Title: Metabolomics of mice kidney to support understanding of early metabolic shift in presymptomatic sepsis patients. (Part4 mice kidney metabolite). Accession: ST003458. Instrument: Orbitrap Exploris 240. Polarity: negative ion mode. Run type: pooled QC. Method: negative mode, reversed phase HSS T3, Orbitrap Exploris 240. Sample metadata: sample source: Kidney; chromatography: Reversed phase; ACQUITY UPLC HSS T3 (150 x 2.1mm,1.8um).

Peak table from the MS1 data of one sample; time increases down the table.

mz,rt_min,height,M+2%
128.878,0.93,9.7e4,-
326.830,0.93,9.2e4,38
187.861,0.93,8.2e4,-
164.836,0.93,7.7e4,-
197.890,0.93,6.3e4,-
183.848,0.93,5.9e4,-
68.996,0.95,4.3e5,-
209.834,0.98,1.7e5,-
221.842,0.98,1.2e5,-
197.808,0.98,9.8e4,-
255.822,0.98,7.1e4,-
195.811,0.98,6.8e4,-
129.936,1.00,4.2e5,-
100.934,1.00,2.3e5,-
173.926,1.00,1.7e5,-
85.947,1.00,1.3e5,-
119.908,1.00,9.9e4,-
131.984,1.01,3.2e5,-
163.941,1.01,3.0e5,-
418.894,1.01,2.7e5,23
548.850,1.01,9.8e4,36
275.906,1.01,9.7e4,-
262.930,1.01,8.7e4,56
518.895,1.01,7.8e4,-
304.909,1.02,4.4e5,24
402.917,1.02,4.2e5,27
304.871,1.02,3.5e5,54
302.874,1.02,2.9e5,-
386.939,1.02,2.0e5,-
294.880,1.02,1.8e5,52
312.903,1.02,1.8e5,-
320.886,1.02,1.8e5,-
314.900,1.02,1.7e5,56
178.949,1.02,1.5e5,-
434.867,1.02,1.5e5,19
289.949,1.02,1.5e5,28
532.875,1.02,1.4e5,36
516.897,1.02,1.2e5,-
274.879,1.02,1.1e5,-
340.946,1.02,1.1e5,29
325.881,1.02,1.1e5,-
276.876,1.02,1.1e5,-
388.936,1.02,1.0e5,-
244.964,1.02,9.4e4,-
387.940,1.02,9.2e4,-
110.943,1.02,8.8e4,-
144.904,1.02,8.8e4,-
102.989,1.02,8.2e4,-
154.933,1.02,7.7e4,-
517.898,1.02,7.7e4,-
303.913,1.02,7.5e4,-
260.919,1.02,7.1e4,-
327.877,1.02,7.0e4,-
278.874,1.02,6.5e4,-
100.914,1.02,6.4e4,-
188.894,1.02,5.9e4,-
276.914,1.02,5.8e4,-
102.949,1.03,3.3e5,-
136.872,1.03,2.4e5,23
180.862,1.03,1.1e5,-
170.833,1.05,2.7e5,-
179.936,1.05,2.3e5,-
134.875,1.05,2.0e5,-
168.836,1.05,1.6e5,-
172.830,1.05,1.4e5,-
625.186,1.06,2.3e5,-
161.093,1.06,1.5e5,-
117.936,1.06,6.8e4,-
226.966,1.07,1.5e5,-
259.022,1.07,1.1e5,-
121.913,1.08,3.2e5,-
258.916,1.08,1.2e5,-
328.880,1.08,1.0e5,-
196.895,1.08,6.9e4,-
157.872,1.09,4.1e5,-
198.918,1.09,3.5e5,-
232.902,1.09,3.0e5,-
176.936,1.09,3.0e5,-
130.958,1.09,2.4e5,-
194.946,1.09,1.9e5,-
344.854,1.09,1.7e5,-
98.974,1.09,1.2e5,-
159.869,1.09,1.0e5,-
98.907,1.09,8.1e4,-
170.902,1.10,4.5e5,-
260.999,1.12,4.4e5,-
132.946,1.12,3.7e5,-
276.973,1.12,2.8e5,-
120.013,1.12,2.5e5,-
172.899,1.12,1.7e5,-
258.039,1.12,1.3e5,-
161.850,1.13,4.3e5,-
209.834,1.13,3.9e5,-
161.994,1.13,2.2e5,-
259.940,1.13,2.0e5,-
216.135,1.13,1.8e5,-
191.995,1.14,4.3e5,-
257.982,1.14,3.2e5,-
96.960,1.14,3.0e5,-
79.957,1.14,2.6e5,-
307.151,1.14,2.0e5,-
125.007,1.14,1.8e5,-
127.870,1.14,1.8e5,-
340.032,1.14,1.7e5,-
221.984,1.14,1.6e5,-
115.004,1.14,1.6e5,-
114.020,1.14,1.4e5,-
113.036,1.14,1.4e5,-
201.071,1.14,1.1e5,-
203.087,1.14,9.1e4,-
217.866,1.14,8.8e4,-
125.004,1.14,7.2e4,-
221.926,1.14,7.0e4,-
175.025,1.15,3.9e5,-
275.821,1.15,3.8e5,-
318.050,1.15,3.6e5,-
88.040,1.15,3.1e5,-
147.030,1.15,1.2e5,-
257.819,1.15,9.6e4,-
255.822,1.15,9.1e4,-
168.043,1.15,9.1e4,-
200.881,1.15,9.1e4,-
138.860,1.15,8.5e4,-
203.074,1.15,6.9e4,-
133.014,1.16,2.7e5,-
191.067,1.16,2.6e5,-
72.993,1.16,2.5e5,-
168.981,1.16,2.5e5,-
157.014,1.16,1.9e5,-
222.978,1.16,1.4e5,-
387.078,1.16,1.4e5,-
85.030,1.16,1.3e5,-
269.938,1.16,1.2e5,-
215.869,1.16,9.4e4,-
209.030,1.16,8.9e4,-
300.049,1.16,8.4e4,-
210.910,1.16,8.0e4,-
73.030,1.16,7.1e4,-
233.930,1.17,4.4e5,-
141.936,1.17,4.3e5,-
229.012,1.17,3.3e5,-
142.944,1.17,3.0e5,-
129.936,1.17,2.4e5,-
218.078,1.17,2.3e5,-
205.035,1.17,2.0e5,-
178.815,1.17,1.9e5,-
177.913,1.17,1.4e5,-
221.903,1.17,1.4e5,-
241.094,1.17,1.3e5,-
158.931,1.17,1.3e5,-
176.817,1.17,1.2e5,-
251.913,1.17,1.0e5,-
259.013,1.17,9.7e4,-
161.009,1.17,9.7e4,-
85.947,1.17,9.5e4,-
224.978,1.17,8.2e4,-
100.934,1.17,7.1e4,-
246.146,1.17,7.0e4,-
223.900,1.17,6.9e4,-
173.009,1.17,5.9e4,-
186.934,1.18,3.8e5,-
289.974,1.18,1.8e5,-
196.029,1.18,1.3e5,-
201.052,1.18,1.2e5,-
228.064,1.18,1.1e5,-
233.971,1.18,1.1e5,-
241.002,1.18,8.0e4,-
391.110,1.19,3.3e5,-
129.019,1.19,2.4e5,-
274.141,1.19,1.5e5,-
159.030,1.19,1.4e5,-
127.051,1.19,1.1e5,-
217.120,1.19,1.1e5,-
161.057,1.19,1.1e5,-
113.942,1.19,5.8e4,-
258.979,1.20,3.4e5,-
155.874,1.20,2.1e5,-
225.099,1.20,1.8e5,-
307.115,1.20,1.4e5,-
217.976,1.20,9.1e4,-
299.919,1.20,7.9e4,-
72.009,1.20,6.7e4,-
399.095,1.21,2.5e5,-
156.078,1.21,1.9e5,-
253.057,1.21,1.7e5,-
322.095,1.21,1.5e5,-
91.004,1.21,1.4e5,-
242.052,1.21,7.2e4,-
189.052,1.22,3.4e5,-
302.101,1.22,2.7e5,-
286.974,1.22,2.7e5,-
315.081,1.22,2.7e5,-
293.049,1.22,2.4e5,-
138.971,1.22,1.4e5,-
242.080,1.22,1.2e5,-
380.088,1.22,1.1e5,-
171.041,1.22,1.1e5,-
397.080,1.22,9.0e4,-
168.028,1.22,8.2e4,-
147.043,1.22,7.5e4,-
